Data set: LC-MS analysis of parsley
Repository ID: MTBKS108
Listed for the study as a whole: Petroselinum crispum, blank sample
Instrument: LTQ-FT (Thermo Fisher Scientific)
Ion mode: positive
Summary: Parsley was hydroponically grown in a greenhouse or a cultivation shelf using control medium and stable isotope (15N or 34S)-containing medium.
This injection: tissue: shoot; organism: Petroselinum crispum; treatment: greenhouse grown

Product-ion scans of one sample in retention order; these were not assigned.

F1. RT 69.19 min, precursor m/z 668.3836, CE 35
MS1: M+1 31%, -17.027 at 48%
| m/z | rel. int. |
|---|---|
| 649.7731 | 36 |
| 637.3971 | 43 |
| 632.8577 | 42 |
| 607.0779 | 29 |
| 601.1071 | 29 |
| 471.3024 | 100 |
| 457.2915 | 26 |
| 327.0621 | 25 |
| 309.2229 | 41 |
| 288.2932 | 28 |

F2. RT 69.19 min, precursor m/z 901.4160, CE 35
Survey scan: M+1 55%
| m/z | rel. int. |
|---|---|
| 866.3565 | 4 |
| 740.3060 | 100 |
| 739.5558 | 28 |
| 722.3810 | 8 |
| 721.6041 | 6 |
| 651.4163 | 11 |
| 650.3287 | 5 |
| 619.3395 | 5 |

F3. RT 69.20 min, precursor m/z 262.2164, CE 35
| m/z | rel. int. |
|---|---|
| 203.2399 | 100 |

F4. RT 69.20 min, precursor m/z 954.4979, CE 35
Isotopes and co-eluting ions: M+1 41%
| m/z | rel. int. |
|---|---|
| 918.4597 | 4 |
| 900.4124 | 5 |
| 816.4861 | 5 |
| 792.3262 | 100 |
| 774.3493 | 7 |
| 703.4151 | 12 |
| 671.3976 | 7 |

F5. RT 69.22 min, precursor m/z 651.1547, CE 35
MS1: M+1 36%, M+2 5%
| m/z | rel. int. |
|---|---|
| 565.0040 | 6 |
| 519.1317 | 54 |
| 475.2189 | 3 |
| 433.1041 | 7 |
| 271.0252 | 100 |

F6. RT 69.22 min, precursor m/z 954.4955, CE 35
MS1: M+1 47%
| m/z | rel. int. |
|---|---|
| 918.4718 | 7 |
| 900.4374 | 5 |
| 816.4379 | 4 |
| 792.4440 | 100 |
| 791.8354 | 7 |
| 774.3863 | 11 |
| 703.4338 | 11 |
| 671.3745 | 7 |

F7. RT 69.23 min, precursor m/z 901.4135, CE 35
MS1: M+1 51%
| m/z | rel. int. |
|---|---|
| 884.3620 | 3 |
| 866.3047 | 4 |
| 848.5011 | 4 |
| 830.2991 | 4 |
| 740.3624 | 100 |
| 739.2252 | 13 |
| 722.3908 | 10 |
| 651.4281 | 10 |
| 650.5474 | 4 |

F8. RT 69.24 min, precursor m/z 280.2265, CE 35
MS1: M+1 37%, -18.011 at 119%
| m/z | rel. int. |
|---|---|
| 265.0885 | 26 |
| 263.8510 | 6 |
| 262.1279 | 100 |
| 238.2264 | 5 |
| 236.0758 | 16 |
| 203.1757 | 36 |
| 194.1031 | 10 |
| 173.2259 | 4 |
| 165.1403 | 7 |
| 132.9621 | 6 |

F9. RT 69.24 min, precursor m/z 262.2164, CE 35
| m/z | rel. int. |
|---|---|
| 203.1169 | 100 |
| 147.1105 | 4 |

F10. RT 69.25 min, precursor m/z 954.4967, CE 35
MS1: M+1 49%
| m/z | rel. int. |
|---|---|
| 918.4399 | 5 |
| 900.4070 | 5 |
| 816.4576 | 3 |
| 792.3461 | 100 |
| 774.3215 | 9 |
| 703.3929 | 11 |
| 671.5016 | 9 |

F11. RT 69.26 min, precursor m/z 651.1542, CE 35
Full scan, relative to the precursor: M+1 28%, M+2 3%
| m/z | rel. int. |
|---|---|
| 565.1971 | 5 |
| 519.1624 | 63 |
| 475.1304 | 4 |
| 433.0123 | 5 |
| 271.1348 | 100 |

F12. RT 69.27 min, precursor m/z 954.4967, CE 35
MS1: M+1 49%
| m/z | rel. int. |
|---|---|
| 919.4708 | 8 |
| 901.3701 | 6 |
| 817.4263 | 3 |
| 793.3549 | 100 |
| 792.3177 | 16 |
| 775.3612 | 6 |
| 704.5203 | 10 |
| 703.7188 | 4 |
| 672.3647 | 5 |

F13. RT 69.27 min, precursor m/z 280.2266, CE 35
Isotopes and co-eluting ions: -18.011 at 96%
| m/z | rel. int. |
|---|---|
| 265.1244 | 25 |
| 264.0787 | 10 |
| 262.1403 | 100 |
| 238.2170 | 5 |
| 236.1542 | 6 |
| 224.0388 | 7 |
| 222.0219 | 5 |
| 205.8904 | 4 |
| 203.2410 | 47 |
| 127.9101 | 5 |

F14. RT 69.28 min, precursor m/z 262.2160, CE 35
| m/z | rel. int. |
|---|---|
| 203.2311 | 100 |

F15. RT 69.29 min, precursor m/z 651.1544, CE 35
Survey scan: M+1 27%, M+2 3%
| m/z | rel. int. |
|---|---|
| 565.0779 | 5 |
| 519.1575 | 66 |
| 475.1971 | 4 |
| 433.0710 | 5 |
| 271.0667 | 100 |

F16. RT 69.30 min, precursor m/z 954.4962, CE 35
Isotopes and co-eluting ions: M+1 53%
| m/z | rel. int. |
|---|---|
| 919.4730 | 8 |
| 901.4599 | 6 |
| 817.3578 | 4 |
| 793.4631 | 100 |
| 792.5994 | 28 |
| 775.4370 | 7 |
| 704.4016 | 11 |
| 703.4232 | 4 |
| 672.5059 | 5 |

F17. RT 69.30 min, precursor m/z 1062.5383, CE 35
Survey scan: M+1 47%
| m/z | rel. int. |
|---|---|
| 1044.3491 | 100 |
| 1026.3268 | 50 |
| 1008.3997 | 9 |
| 882.3495 | 7 |
| 864.5520 | 6 |
| 771.2345 | 4 |

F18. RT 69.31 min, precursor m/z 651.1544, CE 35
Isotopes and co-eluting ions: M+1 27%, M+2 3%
| m/z | rel. int. |
|---|---|
| 634.3647 | 5 |
| 633.6085 | 3 |
| 608.2688 | 4 |
| 566.0905 | 11 |
| 520.1365 | 91 |
| 519.0980 | 29 |
| 434.0584 | 5 |
| 272.0209 | 100 |
| 271.0594 | 92 |

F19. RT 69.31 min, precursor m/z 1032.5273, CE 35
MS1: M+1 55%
| m/z | rel. int. |
|---|---|
| 1015.3512 | 100 |
| 1000.3505 | 6 |
| 989.5078 | 8 |
| 871.3429 | 43 |
| 870.2347 | 9 |
| 741.2487 | 10 |
| 709.8624 | 7 |
| 708.7576 | 8 |
| 624.1917 | 8 |
| 308.0945 | 9 |

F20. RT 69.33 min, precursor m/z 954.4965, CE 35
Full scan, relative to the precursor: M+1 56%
| m/z | rel. int. |
|---|---|
| 919.3315 | 6 |
| 901.5411 | 4 |
| 817.4574 | 4 |
| 793.3491 | 100 |
| 792.5362 | 25 |
| 775.4577 | 8 |
| 704.5033 | 14 |
| 703.3779 | 3 |
| 672.5095 | 5 |

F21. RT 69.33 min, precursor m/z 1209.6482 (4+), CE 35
| m/z | rel. int. |
|---|---|
| 1980.0380 | 15 |
| 1476.0670 | 100 |
| 1469.9083 | 49 |
| 1426.9648 | 96 |
| 1393.2883 | 40 |
| 1261.1520 | 39 |
| 1191.8447 | 18 |
| 885.9474 | 28 |
| 771.2380 | 15 |
| 655.7374 | 16 |

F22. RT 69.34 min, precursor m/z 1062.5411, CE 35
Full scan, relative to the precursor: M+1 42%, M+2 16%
| m/z | rel. int. |
|---|---|
| 1044.3746 | 100 |
| 1043.6216 | 8 |
| 1026.2209 | 60 |
| 1008.4663 | 6 |
| 958.1746 | 4 |
| 864.5134 | 25 |

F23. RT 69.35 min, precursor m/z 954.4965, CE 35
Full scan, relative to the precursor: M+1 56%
| m/z | rel. int. |
|---|---|
| 938.4233 | 4 |
| 920.4189 | 9 |
| 902.4073 | 4 |
| 818.5414 | 6 |
| 794.4181 | 100 |
| 793.4781 | 32 |
| 792.4071 | 9 |
| 776.3828 | 12 |
| 705.5316 | 14 |
| 673.4845 | 8 |

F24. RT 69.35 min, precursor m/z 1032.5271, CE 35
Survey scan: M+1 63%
| m/z | rel. int. |
|---|---|
| 1015.4507 | 100 |
| 916.1313 | 7 |
| 871.6249 | 20 |
| 742.3410 | 6 |
| 724.5996 | 6 |
| 718.3729 | 9 |
| 679.8101 | 5 |
| 657.2841 | 8 |
| 652.2034 | 6 |
| 308.2106 | 14 |

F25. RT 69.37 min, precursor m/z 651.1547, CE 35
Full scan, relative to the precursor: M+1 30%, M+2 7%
| m/z | rel. int. |
|---|---|
| 633.9531 | 5 |
| 566.1106 | 9 |
| 565.0430 | 5 |
| 520.1830 | 90 |
| 518.9730 | 22 |
| 476.2891 | 3 |
| 434.1896 | 5 |
| 271.9948 | 85 |
| 271.0422 | 100 |

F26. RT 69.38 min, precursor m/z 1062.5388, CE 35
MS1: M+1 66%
| m/z | rel. int. |
|---|---|
| 1044.2360 | 100 |
| 1026.1833 | 59 |
| 864.2361 | 8 |
| 818.0562 | 3 |

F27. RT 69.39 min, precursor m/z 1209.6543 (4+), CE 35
| m/z | rel. int. |
|---|---|
| 1475.9406 | 100 |
| 1469.9688 | 31 |
| 1420.7413 | 19 |
| 1393.2200 | 21 |
| 1261.1089 | 39 |
| 1212.9795 | 29 |
| 1162.7454 | 15 |
| 1145.2080 | 22 |
| 1102.7029 | 26 |
| 1029.4014 | 15 |

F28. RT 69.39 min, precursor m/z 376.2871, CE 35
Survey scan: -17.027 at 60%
| m/z | rel. int. |
|---|---|
| 359.2920 | 61 |
| 332.3948 | 67 |
| 326.7881 | 43 |
| 320.1281 | 39 |
| 318.1896 | 100 |
| 316.3336 | 90 |
| 256.1154 | 46 |
| 217.1575 | 50 |
| 195.0983 | 59 |
| 122.9036 | 49 |

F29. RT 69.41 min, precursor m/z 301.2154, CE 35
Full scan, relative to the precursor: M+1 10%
| m/z | rel. int. |
|---|---|
| 286.1155 | 13 |
| 283.1571 | 13 |
| 265.1940 | 7 |
| 175.1411 | 100 |
| 173.0909 | 6 |
| 151.0784 | 20 |
| 133.0925 | 7 |
| 123.0997 | 3 |

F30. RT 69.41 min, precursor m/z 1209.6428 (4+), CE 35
| m/z | rel. int. |
|---|---|
| 1476.2299 | 100 |
| 1470.5946 | 46 |
| 1469.9359 | 9 |
| 1427.2162 | 16 |
| 1332.8142 | 9 |
| 1261.3676 | 42 |
| 1255.7866 | 13 |
| 1249.8123 | 13 |
| 1054.6520 | 9 |
| 873.1019 | 10 |

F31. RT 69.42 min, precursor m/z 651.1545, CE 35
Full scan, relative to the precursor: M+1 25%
| m/z | rel. int. |
|---|---|
| 634.4229 | 4 |
| 633.3913 | 4 |
| 566.1093 | 6 |
| 520.1119 | 100 |
| 519.0759 | 22 |
| 476.1177 | 4 |
| 434.1962 | 9 |
| 432.9747 | 4 |
| 272.1974 | 94 |
| 271.0683 | 93 |

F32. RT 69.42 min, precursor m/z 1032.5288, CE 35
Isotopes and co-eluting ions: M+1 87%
| m/z | rel. int. |
|---|---|
| 1014.2703 | 100 |
| 996.1726 | 7 |
| 903.6842 | 6 |
| 870.4576 | 19 |
| 852.1071 | 7 |
| 741.4649 | 12 |
| 723.4550 | 6 |
| 705.1582 | 5 |
| 700.0172 | 10 |
| 518.7458 | 3 |

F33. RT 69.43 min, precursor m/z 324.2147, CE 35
| m/z | rel. int. |
|---|---|
| 306.1260 | 15 |
| 278.2322 | 21 |
| 268.2532 | 100 |
| 212.1809 | 4 |
| 151.0183 | 10 |

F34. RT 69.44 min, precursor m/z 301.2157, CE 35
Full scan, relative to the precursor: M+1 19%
| m/z | rel. int. |
|---|---|
| 286.0765 | 12 |
| 283.1605 | 13 |
| 265.1535 | 5 |
| 175.1877 | 100 |
| 173.1380 | 6 |
| 151.1374 | 22 |
| 133.1407 | 6 |
| 123.0501 | 4 |
| 118.9879 | 4 |

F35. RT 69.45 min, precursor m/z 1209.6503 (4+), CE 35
| m/z | rel. int. |
|---|---|
| 1864.7888 | 22 |
| 1841.3248 | 37 |
| 1475.8215 | 61 |
| 1392.9319 | 100 |
| 1343.3228 | 22 |
| 1191.2080 | 42 |
| 1047.7755 | 45 |
| 1047.0143 | 69 |
| 1036.2850 | 49 |
| 885.1584 | 85 |

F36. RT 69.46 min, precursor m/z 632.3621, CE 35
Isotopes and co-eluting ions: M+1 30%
| m/z | rel. int. |
|---|---|
| 614.3314 | 25 |
| 599.1651 | 8 |
| 598.2380 | 5 |
| 597.4222 | 6 |
| 596.7635 | 5 |
| 579.2582 | 95 |
| 435.3547 | 100 |
| 417.2776 | 21 |
| 399.3806 | 3 |
| 249.1621 | 4 |

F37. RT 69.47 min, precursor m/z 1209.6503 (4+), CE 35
| m/z | rel. int. |
|---|---|
| 1476.3956 | 100 |
| 1470.1713 | 67 |
| 1464.4142 | 21 |
| 1448.2828 | 20 |
| 1393.3336 | 29 |
| 1261.4775 | 20 |
| 1161.6475 | 16 |
| 1047.4775 | 15 |
| 903.9873 | 15 |
| 410.3256 | 15 |

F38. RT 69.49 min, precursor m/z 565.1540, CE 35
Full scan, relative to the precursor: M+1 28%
| m/z | rel. int. |
|---|---|
| 433.0270 | 46 |
| 403.0050 | 4 |
| 271.0517 | 100 |

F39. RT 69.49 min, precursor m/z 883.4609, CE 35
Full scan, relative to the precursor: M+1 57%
| m/z | rel. int. |
|---|---|
| 847.3630 | 6 |
| 829.4506 | 7 |
| 794.4543 | 5 |
| 721.3591 | 100 |
| 703.4338 | 9 |
| 632.4131 | 25 |
| 600.6359 | 4 |

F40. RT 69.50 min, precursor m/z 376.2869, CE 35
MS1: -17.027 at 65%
| m/z | rel. int. |
|---|---|
| 367.3607 | 29 |
| 359.3295 | 44 |
| 358.1639 | 100 |
| 332.1700 | 23 |
| 330.2848 | 47 |
| 320.2045 | 23 |
| 313.1805 | 42 |
| 301.9044 | 25 |
| 293.1586 | 39 |
| 251.2065 | 29 |

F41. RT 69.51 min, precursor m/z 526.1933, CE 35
| m/z | rel. int. |
|---|---|
| 509.2941 | 37 |
| 508.3391 | 100 |
| 494.0667 | 43 |
| 482.5177 | 75 |
| 471.6888 | 24 |
| 468.5443 | 45 |
| 453.1074 | 30 |
| 395.0739 | 23 |
| 390.4521 | 24 |
| 269.0019 | 28 |

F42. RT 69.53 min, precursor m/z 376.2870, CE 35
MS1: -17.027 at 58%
| m/z | rel. int. |
|---|---|
| 359.0071 | 96 |
| 358.2591 | 100 |
| 352.7506 | 14 |
| 348.3894 | 14 |
| 340.7413 | 43 |
| 332.4094 | 14 |
| 299.3511 | 28 |
| 239.1252 | 15 |
| 171.1836 | 28 |
| 154.9876 | 19 |

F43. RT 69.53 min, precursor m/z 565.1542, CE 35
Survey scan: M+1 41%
| m/z | rel. int. |
|---|---|
| 547.2468 | 6 |
| 433.0856 | 42 |
| 271.0225 | 100 |

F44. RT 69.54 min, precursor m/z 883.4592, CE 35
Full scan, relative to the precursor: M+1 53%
| m/z | rel. int. |
|---|---|
| 847.4291 | 6 |
| 829.4789 | 6 |
| 763.5676 | 3 |
| 721.3647 | 100 |
| 703.3831 | 7 |
| 632.3926 | 24 |
| 600.2720 | 4 |

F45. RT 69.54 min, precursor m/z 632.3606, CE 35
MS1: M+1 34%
| m/z | rel. int. |
|---|---|
| 614.1006 | 6 |
| 599.0787 | 4 |
| 596.8007 | 4 |
| 579.4129 | 100 |
| 551.4870 | 3 |
| 435.2955 | 85 |
| 417.3893 | 17 |

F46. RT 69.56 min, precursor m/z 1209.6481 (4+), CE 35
| m/z | rel. int. |
|---|---|
| 1479.6305 | 13 |
| 1476.1415 | 100 |
| 1469.9645 | 27 |
| 1460.3092 | 16 |
| 1392.9630 | 27 |
| 1355.5179 | 39 |
| 1261.2332 | 26 |
| 1102.5935 | 30 |
| 1047.6935 | 14 |
| 797.8351 | 15 |

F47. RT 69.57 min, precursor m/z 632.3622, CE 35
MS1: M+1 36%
| m/z | rel. int. |
|---|---|
| 614.3506 | 10 |
| 598.5259 | 4 |
| 579.2610 | 91 |
| 561.2022 | 6 |
| 435.3478 | 100 |
| 417.3420 | 17 |
| 385.3909 | 3 |

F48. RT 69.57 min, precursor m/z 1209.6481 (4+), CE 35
| m/z | rel. int. |
|---|---|
| 1891.6628 | 32 |
| 1683.5850 | 16 |
| 1478.0704 | 25 |
| 1476.4337 | 100 |
| 1451.2839 | 15 |
| 1393.5248 | 23 |
| 1261.8856 | 29 |
| 1047.4647 | 36 |
| 658.2334 | 20 |
| 557.2933 | 23 |

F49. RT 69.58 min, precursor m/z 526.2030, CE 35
| m/z | rel. int. |
|---|---|
| 508.4614 | 69 |
| 507.6546 | 40 |
| 482.2764 | 26 |
| 480.0557 | 22 |
| 468.4162 | 100 |
| 466.4384 | 19 |
| 444.8458 | 20 |
| 343.0089 | 19 |
| 338.9704 | 22 |
| 338.2181 | 18 |

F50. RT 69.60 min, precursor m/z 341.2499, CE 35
| m/z | rel. int. |
|---|---|
| 323.2928 | 100 |
| 305.1989 | 4 |
| 282.9847 | 5 |
| 135.1573 | 4 |
| 120.9930 | 3 |

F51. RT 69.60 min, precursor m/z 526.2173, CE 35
| m/z | rel. int. |
|---|---|
| 509.4157 | 34 |
| 508.3099 | 100 |
| 490.2141 | 25 |
| 468.5038 | 14 |
| 466.3843 | 24 |
| 453.7588 | 14 |
| 359.2635 | 17 |
| 328.3481 | 14 |
| 289.0612 | 22 |
| 266.2209 | 14 |

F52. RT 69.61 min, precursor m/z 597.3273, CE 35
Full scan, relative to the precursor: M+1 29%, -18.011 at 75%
| m/z | rel. int. |
|---|---|
| 579.2379 | 100 |
| 567.1111 | 13 |
| 553.1545 | 50 |
| 483.9465 | 13 |
| 477.0008 | 23 |
| 439.4991 | 16 |
| 433.0843 | 58 |
| 335.3112 | 14 |
| 302.0610 | 16 |
| 279.2765 | 19 |

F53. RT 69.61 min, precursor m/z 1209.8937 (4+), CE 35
| m/z | rel. int. |
|---|---|
| 1476.5779 | 50 |
| 1475.6921 | 93 |
| 1426.7576 | 100 |
| 1355.3308 | 28 |
| 1260.7784 | 48 |
| 1047.4104 | 42 |
| 1034.0842 | 30 |
| 902.4651 | 29 |
| 885.4169 | 29 |
| 531.3871 | 32 |

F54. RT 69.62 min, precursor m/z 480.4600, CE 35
| m/z | rel. int. |
|---|---|
| 472.3021 | 9 |
| 471.3676 | 7 |
| 463.1024 | 100 |
| 462.3442 | 65 |
| 444.8815 | 11 |
| 423.4396 | 14 |
| 421.2353 | 9 |
| 420.1900 | 19 |
| 319.3063 | 8 |
| 293.2631 | 7 |

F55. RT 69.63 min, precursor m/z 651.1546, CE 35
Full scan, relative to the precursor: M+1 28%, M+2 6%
| m/z | rel. int. |
|---|---|
| 565.0828 | 5 |
| 519.1078 | 60 |
| 475.2207 | 3 |
| 433.1022 | 5 |
| 271.1016 | 100 |

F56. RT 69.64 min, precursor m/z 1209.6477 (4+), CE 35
| m/z | rel. int. |
|---|---|
| 1667.7942 | 54 |
| 1469.8313 | 100 |
| 1261.1412 | 51 |
| 1134.6708 | 72 |
| 1098.1160 | 73 |
| 1080.1831 | 80 |
| 1029.5549 | 47 |
| 885.2761 | 60 |
| 713.4550 | 49 |
| 608.9365 | 46 |

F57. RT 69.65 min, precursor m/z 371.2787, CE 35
| m/z | rel. int. |
|---|---|
| 353.2229 | 100 |
| 335.3004 | 13 |
| 297.3300 | 7 |
| 279.2213 | 41 |
| 261.2700 | 22 |
| 243.1401 | 11 |
| 229.1399 | 4 |
| 213.2733 | 4 |
| 187.1856 | 4 |
| 147.1393 | 8 |

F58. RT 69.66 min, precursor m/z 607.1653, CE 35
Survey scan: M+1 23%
| m/z | rel. int. |
|---|---|
| 589.4103 | 7 |
| 475.0683 | 66 |
| 395.3151 | 6 |
| 271.0372 | 100 |

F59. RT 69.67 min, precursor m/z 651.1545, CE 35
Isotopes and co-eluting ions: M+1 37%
| m/z | rel. int. |
|---|---|
| 565.0862 | 5 |
| 519.1041 | 65 |
| 475.0252 | 4 |
| 433.0742 | 5 |
| 271.0633 | 100 |

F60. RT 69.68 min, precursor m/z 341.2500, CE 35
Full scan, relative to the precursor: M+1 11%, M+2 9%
| m/z | rel. int. |
|---|---|
| 323.2230 | 100 |
| 300.2962 | 3 |
| 299.2522 | 10 |
| 283.0609 | 7 |
| 247.2185 | 4 |
| 135.0883 | 3 |
| 121.1097 | 4 |

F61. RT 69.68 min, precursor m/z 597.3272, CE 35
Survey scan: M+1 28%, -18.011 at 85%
| m/z | rel. int. |
|---|---|
| 579.3940 | 100 |
| 578.7772 | 21 |
| 553.2574 | 48 |
| 551.0608 | 25 |
| 537.4738 | 37 |
| 504.9605 | 36 |
| 499.3024 | 32 |
| 433.2650 | 26 |
| 432.4586 | 47 |
| 303.0447 | 30 |

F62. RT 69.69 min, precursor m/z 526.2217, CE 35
| m/z | rel. int. |
|---|---|
| 509.3602 | 99 |
| 508.6010 | 66 |
| 507.7289 | 100 |
| 490.3993 | 39 |
| 482.3798 | 48 |
| 467.0252 | 36 |
| 352.3179 | 44 |
| 343.2394 | 36 |
| 269.1794 | 42 |
| 211.2549 | 39 |

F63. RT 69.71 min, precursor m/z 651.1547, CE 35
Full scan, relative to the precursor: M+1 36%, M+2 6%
| m/z | rel. int. |
|---|---|
| 565.0701 | 5 |
| 519.0171 | 61 |
| 433.0845 | 6 |
| 270.9882 | 100 |

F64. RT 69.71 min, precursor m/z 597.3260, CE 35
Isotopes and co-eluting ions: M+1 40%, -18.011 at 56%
| m/z | rel. int. |
|---|---|
| 579.3882 | 100 |
| 569.2444 | 30 |
| 553.1511 | 33 |
| 537.2236 | 39 |
| 525.3139 | 27 |
| 509.1266 | 24 |
| 462.7209 | 32 |
| 433.1226 | 67 |
| 301.2739 | 40 |
| 268.9882 | 27 |

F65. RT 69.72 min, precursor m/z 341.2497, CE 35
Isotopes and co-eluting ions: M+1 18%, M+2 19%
| m/z | rel. int. |
|---|---|
| 323.2997 | 100 |
| 305.3035 | 4 |
| 300.2797 | 5 |
| 299.2228 | 13 |
| 283.2015 | 6 |
| 247.2706 | 4 |
| 161.0377 | 3 |
| 135.0067 | 3 |
| 109.0541 | 3 |

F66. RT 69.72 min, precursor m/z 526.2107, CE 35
| m/z | rel. int. |
|---|---|
| 509.2319 | 36 |
| 508.4119 | 100 |
| 507.7393 | 37 |
| 481.1959 | 59 |
| 480.1357 | 48 |
| 470.3587 | 29 |
| 465.4534 | 28 |
| 464.3036 | 58 |
| 393.2230 | 37 |
| 253.1461 | 28 |

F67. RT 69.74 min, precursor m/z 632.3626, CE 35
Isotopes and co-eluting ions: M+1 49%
| m/z | rel. int. |
|---|---|
| 615.1529 | 18 |
| 599.3830 | 5 |
| 580.4091 | 100 |
| 552.2166 | 6 |
| 544.0578 | 5 |
| 534.3758 | 5 |
| 501.3094 | 5 |
| 453.4537 | 6 |
| 436.4091 | 61 |
| 435.4571 | 28 |

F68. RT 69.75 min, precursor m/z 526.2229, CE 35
| m/z | rel. int. |
|---|---|
| 511.5355 | 14 |
| 508.2191 | 100 |
| 490.9775 | 28 |
| 475.3181 | 14 |
| 468.2258 | 31 |
| 466.0048 | 39 |
| 452.4257 | 17 |
| 438.4180 | 18 |
| 370.0811 | 16 |
| 293.3076 | 15 |

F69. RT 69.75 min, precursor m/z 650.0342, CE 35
| m/z | rel. int. |
|---|---|
| 632.5473 | 68 |
| 631.4310 | 40 |
| 613.3578 | 57 |
| 605.3039 | 47 |
| 604.4301 | 37 |
| 540.1702 | 47 |
| 510.7089 | 62 |
| 356.3815 | 30 |
| 272.1079 | 31 |
| 271.0836 | 100 |

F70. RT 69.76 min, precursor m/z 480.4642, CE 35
| m/z | rel. int. |
|---|---|
| 471.3545 | 6 |
| 463.1494 | 100 |
| 462.3133 | 39 |
| 437.3006 | 6 |
| 436.2419 | 8 |
| 434.0001 | 8 |
| 423.3194 | 7 |
| 422.2298 | 8 |
| 421.3678 | 8 |
| 420.3089 | 7 |

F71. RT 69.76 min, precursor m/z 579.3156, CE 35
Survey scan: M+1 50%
| m/z | rel. int. |
|---|---|
| 561.3451 | 100 |
| 543.2798 | 38 |
| 501.4117 | 18 |
| 435.3499 | 78 |
| 395.3869 | 46 |
| 367.1666 | 33 |
| 339.1952 | 34 |
| 321.2426 | 25 |
| 311.2164 | 28 |
| 267.1763 | 21 |

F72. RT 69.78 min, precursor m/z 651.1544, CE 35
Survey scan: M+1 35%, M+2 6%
| m/z | rel. int. |
|---|---|
| 634.4004 | 4 |
| 566.1700 | 11 |
| 565.4934 | 4 |
| 520.1313 | 87 |
| 519.1191 | 31 |
| 475.9931 | 5 |
| 434.1011 | 9 |
| 272.1411 | 89 |
| 271.0559 | 100 |

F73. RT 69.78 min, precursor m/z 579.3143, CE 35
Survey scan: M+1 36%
| m/z | rel. int. |
|---|---|
| 561.3143 | 100 |
| 543.1026 | 44 |
| 525.3024 | 15 |
| 451.3773 | 22 |
| 435.2056 | 26 |
| 395.3322 | 56 |
| 367.3336 | 31 |
| 339.3042 | 20 |
| 267.2474 | 20 |
| 195.0097 | 15 |

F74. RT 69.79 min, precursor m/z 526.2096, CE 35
| m/z | rel. int. |
|---|---|
| 507.8604 | 100 |
| 495.0756 | 14 |
| 452.1019 | 12 |
| 412.2830 | 11 |
| 408.3938 | 9 |
| 398.1403 | 15 |
| 387.2314 | 10 |
| 346.2088 | 17 |
| 326.0623 | 13 |
| 279.2066 | 7 |

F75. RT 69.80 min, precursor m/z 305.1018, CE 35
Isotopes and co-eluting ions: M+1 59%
| m/z | rel. int. |
|---|---|
| 203.0063 | 100 |

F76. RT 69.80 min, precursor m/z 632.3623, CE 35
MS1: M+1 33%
| m/z | rel. int. |
|---|---|
| 623.7456 | 8 |
| 615.4282 | 20 |
| 580.3755 | 100 |
| 573.0073 | 9 |
| 559.3150 | 6 |
| 447.1569 | 8 |
| 436.3813 | 77 |
| 435.3945 | 17 |
| 418.4007 | 9 |
| 417.7686 | 6 |

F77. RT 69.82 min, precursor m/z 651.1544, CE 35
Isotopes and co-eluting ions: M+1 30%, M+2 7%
| m/z | rel. int. |
|---|---|
| 566.0313 | 9 |
| 564.8030 | 3 |
| 520.0881 | 94 |
| 519.1776 | 24 |
| 434.1860 | 6 |
| 404.1099 | 4 |
| 272.0572 | 86 |
| 271.0636 | 100 |

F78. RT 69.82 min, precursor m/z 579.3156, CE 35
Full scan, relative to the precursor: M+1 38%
| m/z | rel. int. |
|---|---|
| 561.2720 | 100 |
| 543.4063 | 34 |
| 525.3663 | 29 |
| 501.2827 | 20 |
| 435.3481 | 58 |
| 413.2861 | 20 |
| 395.2985 | 30 |
| 367.0266 | 24 |
| 339.3337 | 38 |
| 241.1828 | 19 |

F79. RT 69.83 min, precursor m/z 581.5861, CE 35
| m/z | rel. int. |
|---|---|
| 564.8703 | 34 |
| 563.3965 | 73 |
| 545.7258 | 100 |
| 537.4448 | 22 |
| 535.2822 | 23 |
| 522.6352 | 25 |
| 514.5211 | 30 |
| 486.1340 | 30 |
| 423.3076 | 25 |
| 411.6677 | 21 |

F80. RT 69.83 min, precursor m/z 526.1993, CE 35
| m/z | rel. int. |
|---|---|
| 517.8726 | 28 |
| 517.1568 | 24 |
| 509.6646 | 42 |
| 508.4272 | 100 |
| 507.4980 | 97 |
| 481.2983 | 34 |
| 467.2332 | 31 |
| 419.8391 | 40 |
| 353.4238 | 24 |
| 235.1761 | 25 |

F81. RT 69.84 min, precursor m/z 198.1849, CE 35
| m/z | rel. int. |
|---|---|
| 180.0134 | 43 |
| 121.0519 | 51 |
| 110.9748 | 46 |
| 107.0104 | 67 |
| 99.8712 | 43 |
| 96.9951 | 94 |
| 94.9151 | 56 |
| 83.0046 | 100 |
| 80.9257 | 53 |
| 68.9593 | 59 |

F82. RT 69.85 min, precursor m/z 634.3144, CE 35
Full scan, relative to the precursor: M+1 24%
| m/z | rel. int. |
|---|---|
| 581.5045 | 8 |
| 559.2803 | 16 |
| 505.3118 | 100 |
| 488.3130 | 14 |
| 402.2144 | 29 |
| 385.2869 | 10 |
| 359.1981 | 68 |
| 313.1799 | 21 |
| 295.0864 | 13 |
| 238.0027 | 8 |

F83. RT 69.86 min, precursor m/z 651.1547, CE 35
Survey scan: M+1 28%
| m/z | rel. int. |
|---|---|
| 634.4844 | 4 |
| 633.4830 | 3 |
| 566.2313 | 10 |
| 565.1578 | 3 |
| 520.0866 | 85 |
| 519.2520 | 36 |
| 476.1893 | 4 |
| 434.0951 | 6 |
| 272.0947 | 100 |
| 271.0628 | 92 |

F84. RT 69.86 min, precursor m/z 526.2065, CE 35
| m/z | rel. int. |
|---|---|
| 508.3807 | 100 |
| 507.7300 | 81 |
| 494.4526 | 60 |
| 476.4339 | 29 |
| 465.3435 | 30 |
| 361.3265 | 48 |
| 337.2908 | 29 |
| 273.3074 | 24 |
| 267.0212 | 33 |
| 177.0909 | 23 |

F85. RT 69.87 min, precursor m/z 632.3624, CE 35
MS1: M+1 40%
| m/z | rel. int. |
|---|---|
| 615.1808 | 11 |
| 580.4181 | 100 |
| 579.7996 | 8 |
| 502.2927 | 6 |
| 436.3839 | 55 |
| 435.2559 | 19 |
| 425.1279 | 5 |
| 418.3722 | 14 |
| 417.3186 | 5 |
| 400.3348 | 5 |

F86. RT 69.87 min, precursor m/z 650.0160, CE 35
| m/z | rel. int. |
|---|---|
| 632.2020 | 100 |
| 625.3708 | 29 |
| 607.4053 | 28 |
| 605.2816 | 34 |
| 589.5063 | 34 |
| 585.5822 | 33 |
| 575.5887 | 37 |
| 484.4233 | 21 |
| 380.3687 | 21 |
| 271.2947 | 37 |

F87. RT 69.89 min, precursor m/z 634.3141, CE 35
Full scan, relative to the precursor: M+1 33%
| m/z | rel. int. |
|---|---|
| 559.3156 | 19 |
| 505.2269 | 100 |
| 488.3519 | 11 |
| 402.2551 | 22 |
| 385.2360 | 15 |
| 359.1686 | 61 |
| 326.2643 | 6 |
| 313.1712 | 24 |
| 238.1477 | 7 |
| 209.0521 | 10 |

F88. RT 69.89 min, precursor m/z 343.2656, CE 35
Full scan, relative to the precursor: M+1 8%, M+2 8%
| m/z | rel. int. |
|---|---|
| 325.2115 | 100 |

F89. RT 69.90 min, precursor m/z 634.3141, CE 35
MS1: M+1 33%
| m/z | rel. int. |
|---|---|
| 617.3512 | 11 |
| 560.4167 | 22 |
| 506.3057 | 100 |
| 505.2114 | 31 |
| 489.3796 | 13 |
| 403.2643 | 16 |
| 386.2668 | 13 |
| 360.2408 | 49 |
| 359.1821 | 40 |
| 313.1290 | 14 |

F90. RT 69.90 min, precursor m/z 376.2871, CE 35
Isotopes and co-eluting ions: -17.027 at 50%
| m/z | rel. int. |
|---|---|
| 359.0751 | 52 |
| 358.2492 | 100 |
| 340.3782 | 14 |
| 316.1078 | 11 |
| 312.9835 | 12 |
| 299.2781 | 15 |
| 269.8912 | 17 |
| 238.2831 | 10 |
| 222.9500 | 8 |
| 210.1990 | 10 |

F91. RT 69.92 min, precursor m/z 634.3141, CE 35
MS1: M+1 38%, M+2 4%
| m/z | rel. int. |
|---|---|
| 559.3084 | 18 |
| 505.2969 | 100 |
| 488.3233 | 11 |
| 402.2182 | 28 |
| 385.1551 | 20 |
| 359.2256 | 78 |
| 313.1663 | 29 |
| 238.0034 | 8 |
| 209.0001 | 12 |
| 191.1400 | 7 |

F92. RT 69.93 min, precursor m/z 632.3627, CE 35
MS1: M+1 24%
| m/z | rel. int. |
|---|---|
| 596.9333 | 6 |
| 579.3448 | 100 |
| 485.1445 | 17 |
| 435.2536 | 90 |
| 417.3409 | 30 |
| 400.0663 | 4 |
| 384.3868 | 5 |
| 382.4158 | 11 |
| 356.3635 | 8 |
| 295.2150 | 8 |

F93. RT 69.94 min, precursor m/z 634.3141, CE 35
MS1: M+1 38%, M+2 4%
| m/z | rel. int. |
|---|---|
| 617.5173 | 13 |
| 560.3887 | 19 |
| 506.3105 | 100 |
| 505.1415 | 27 |
| 489.2835 | 13 |
| 403.2521 | 19 |
| 360.2834 | 70 |
| 359.1111 | 37 |
| 314.1492 | 15 |
| 313.0583 | 24 |

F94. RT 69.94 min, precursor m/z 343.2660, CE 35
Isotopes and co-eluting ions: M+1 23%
| m/z | rel. int. |
|---|---|
| 325.2171 | 100 |
| 307.2581 | 4 |

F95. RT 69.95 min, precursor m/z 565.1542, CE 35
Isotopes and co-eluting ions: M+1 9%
| m/z | rel. int. |
|---|---|
| 433.0369 | 44 |
| 403.1550 | 4 |
| 271.0472 | 100 |

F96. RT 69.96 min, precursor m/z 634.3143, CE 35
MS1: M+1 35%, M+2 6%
| m/z | rel. int. |
|---|---|
| 617.3671 | 13 |
| 560.3565 | 17 |
| 506.2761 | 100 |
| 505.1728 | 20 |
| 403.2153 | 19 |
| 386.2191 | 11 |
| 360.2319 | 66 |
| 359.1697 | 42 |
| 326.2555 | 10 |
| 313.1660 | 20 |

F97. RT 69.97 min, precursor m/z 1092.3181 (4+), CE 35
| m/z | rel. int. |
|---|---|
| 1466.1053 | 17 |
| 1362.2169 | 68 |
| 1313.7219 | 36 |
| 1223.2227 | 14 |
| 1192.2375 | 29 |
| 1142.8285 | 23 |
| 1105.0449 | 23 |
| 1072.3429 | 16 |
| 1058.7555 | 100 |
| 1022.1428 | 25 |

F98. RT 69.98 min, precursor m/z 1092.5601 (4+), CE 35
| m/z | rel. int. |
|---|---|
| 1411.3752 | 20 |
| 1392.8661 | 24 |
| 1362.2308 | 40 |
| 1313.8323 | 16 |
| 1220.9587 | 22 |
| 1192.0612 | 41 |
| 1143.1111 | 28 |
| 1105.2053 | 13 |
| 1058.8232 | 100 |
| 1022.3627 | 19 |

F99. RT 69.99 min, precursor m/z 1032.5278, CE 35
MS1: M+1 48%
| m/z | rel. int. |
|---|---|
| 1014.2744 | 100 |
| 996.5784 | 4 |
| 957.0841 | 3 |
| 870.3335 | 5 |
| 852.3317 | 5 |
| 308.1809 | 10 |

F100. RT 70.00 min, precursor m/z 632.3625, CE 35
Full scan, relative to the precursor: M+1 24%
| m/z | rel. int. |
|---|---|
| 614.2143 | 6 |
| 596.7764 | 6 |
| 579.2193 | 99 |
| 485.2808 | 26 |
| 435.3603 | 100 |
| 417.2432 | 14 |
| 400.1519 | 6 |
| 382.3561 | 25 |
| 356.2887 | 7 |
| 295.1830 | 16 |

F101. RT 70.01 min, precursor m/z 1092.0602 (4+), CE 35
| m/z | rel. int. |
|---|---|
| 1657.3612 | 38 |
| 1362.4034 | 67 |
| 1313.2194 | 100 |
| 1142.8835 | 80 |
| 1138.1558 | 46 |
| 1074.5864 | 35 |
| 1073.3228 | 37 |
| 1058.8071 | 63 |
| 1027.4810 | 48 |
| 1021.8977 | 33 |

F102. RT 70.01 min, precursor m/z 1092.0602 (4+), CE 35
| m/z | rel. int. |
|---|---|
| 1411.2802 | 33 |
| 1392.8362 | 43 |
| 1362.4435 | 66 |
| 1313.4866 | 42 |
| 1221.1814 | 28 |
| 1143.1860 | 52 |
| 1105.2003 | 28 |
| 1072.4928 | 31 |
| 1058.7798 | 100 |
| 1022.0266 | 63 |

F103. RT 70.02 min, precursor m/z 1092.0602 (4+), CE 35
| m/z | rel. int. |
|---|---|
| 1411.5507 | 77 |
| 1392.8474 | 53 |
| 1362.5502 | 69 |
| 1313.6345 | 39 |
| 1221.1113 | 47 |
| 1192.1250 | 28 |
| 1143.0103 | 43 |
| 1072.3873 | 21 |
| 1058.9269 | 100 |
| 1022.2529 | 42 |

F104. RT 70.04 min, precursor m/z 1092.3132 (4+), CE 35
| m/z | rel. int. |
|---|---|
| 1411.4105 | 79 |
| 1392.6674 | 91 |
| 1362.2518 | 97 |
| 1220.9742 | 51 |
| 1191.9573 | 41 |
| 1142.6735 | 57 |
| 1105.2101 | 100 |
| 1072.2056 | 41 |
| 1058.7578 | 97 |
| 1021.9651 | 97 |

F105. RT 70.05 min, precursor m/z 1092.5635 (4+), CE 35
| m/z | rel. int. |
|---|---|
| 1392.8649 | 60 |
| 1362.5587 | 100 |
| 1356.6417 | 23 |
| 1313.5989 | 36 |
| 1221.1821 | 55 |
| 1191.9725 | 80 |
| 1143.0498 | 63 |
| 1105.1970 | 40 |
| 1059.0054 | 88 |
| 1021.9912 | 27 |

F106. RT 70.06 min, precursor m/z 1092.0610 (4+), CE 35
| m/z | rel. int. |
|---|---|
| 1713.5665 | 37 |
| 1411.2269 | 31 |
| 1392.9274 | 53 |
| 1383.7133 | 25 |
| 1362.3979 | 82 |
| 1222.9707 | 31 |
| 1143.0166 | 100 |
| 1059.6521 | 37 |
| 1058.7632 | 98 |
| 1048.4033 | 36 |

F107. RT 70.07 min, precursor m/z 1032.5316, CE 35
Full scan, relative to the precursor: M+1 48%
| m/z | rel. int. |
|---|---|
| 1017.2839 | 15 |
| 1014.7002 | 26 |
| 1014.0754 | 100 |
| 1009.9667 | 5 |
| 885.6669 | 5 |
| 885.0590 | 6 |
| 874.8324 | 12 |
| 870.2040 | 12 |
| 789.9933 | 5 |
| 308.1646 | 16 |

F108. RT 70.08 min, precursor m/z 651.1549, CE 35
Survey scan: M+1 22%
| m/z | rel. int. |
|---|---|
| 565.0861 | 5 |
| 519.1771 | 57 |
| 433.1516 | 4 |
| 271.0107 | 100 |

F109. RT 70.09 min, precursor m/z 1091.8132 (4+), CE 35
| m/z | rel. int. |
|---|---|
| 1411.4148 | 26 |
| 1405.4491 | 23 |
| 1392.6167 | 22 |
| 1362.3391 | 43 |
| 1324.7512 | 28 |
| 1142.8199 | 59 |
| 1064.7288 | 24 |
| 1058.9127 | 100 |
| 1017.9183 | 28 |
| 767.4747 | 23 |

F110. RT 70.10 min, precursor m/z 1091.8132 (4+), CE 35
| m/z | rel. int. |
|---|---|
| 1411.7183 | 30 |
| 1392.9756 | 31 |
| 1362.6798 | 81 |
| 1313.7961 | 38 |
| 1279.7328 | 11 |
| 1221.2056 | 25 |
| 1192.1101 | 34 |
| 1143.2626 | 44 |
| 1059.0667 | 100 |
| 1022.4653 | 27 |

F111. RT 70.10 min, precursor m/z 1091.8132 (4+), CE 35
| m/z | rel. int. |
|---|---|
| 1412.0779 | 54 |
| 1393.5690 | 22 |
| 1392.8597 | 30 |
| 1362.8971 | 90 |
| 1221.5295 | 50 |
| 1192.4548 | 45 |
| 1143.3535 | 69 |
| 1106.0232 | 26 |
| 1059.2266 | 100 |
| 1022.5172 | 43 |

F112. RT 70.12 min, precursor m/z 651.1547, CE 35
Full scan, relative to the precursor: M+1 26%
| m/z | rel. int. |
|---|---|
| 565.1492 | 7 |
| 519.1680 | 67 |
| 433.1025 | 5 |
| 271.0272 | 100 |

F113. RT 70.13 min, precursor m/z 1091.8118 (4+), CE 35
| m/z | rel. int. |
|---|---|
| 1411.7340 | 27 |
| 1393.2809 | 40 |
| 1362.6653 | 54 |
| 1313.7480 | 37 |
| 1221.4043 | 41 |
| 1192.1923 | 32 |
| 1143.1111 | 46 |
| 1105.5095 | 20 |
| 1059.1350 | 100 |
| 1022.3828 | 23 |

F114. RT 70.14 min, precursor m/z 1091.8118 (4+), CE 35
| m/z | rel. int. |
|---|---|
| 1411.8054 | 33 |
| 1393.7344 | 34 |
| 1392.8744 | 32 |
| 1362.9792 | 82 |
| 1313.8833 | 34 |
| 1221.5194 | 47 |
| 1192.4846 | 60 |
| 1143.4868 | 55 |
| 1059.1313 | 100 |
| 1022.3418 | 32 |

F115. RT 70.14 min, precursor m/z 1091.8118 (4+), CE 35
| m/z | rel. int. |
|---|---|
| 1561.4630 | 22 |
| 1335.8995 | 38 |
| 1073.3651 | 100 |
| 1056.0701 | 39 |
| 1027.3519 | 32 |
| 1005.3945 | 48 |
| 999.7681 | 24 |
| 959.3710 | 22 |
| 929.2462 | 46 |
| 617.2377 | 25 |

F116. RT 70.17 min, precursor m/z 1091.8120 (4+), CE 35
| m/z | rel. int. |
|---|---|
| 1411.7618 | 28 |
| 1392.7050 | 22 |
| 1362.7645 | 70 |
| 1313.8678 | 46 |
| 1221.5876 | 39 |
| 1191.9828 | 31 |
| 1143.1729 | 54 |
| 1105.5211 | 32 |
| 1059.0374 | 100 |
| 1022.4661 | 26 |

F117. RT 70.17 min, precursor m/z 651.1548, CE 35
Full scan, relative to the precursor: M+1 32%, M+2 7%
| m/z | rel. int. |
|---|---|
| 565.0713 | 5 |
| 519.0660 | 65 |
| 475.1931 | 3 |
| 433.1454 | 5 |
| 271.1029 | 100 |

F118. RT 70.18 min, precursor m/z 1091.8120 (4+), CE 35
| m/z | rel. int. |
|---|---|
| 1412.1167 | 15 |
| 1393.7197 | 13 |
| 1392.8234 | 12 |
| 1362.9188 | 70 |
| 1313.9930 | 25 |
| 1221.5546 | 20 |
| 1192.5518 | 34 |
| 1143.5232 | 42 |
| 1059.2898 | 100 |
| 1022.5219 | 25 |
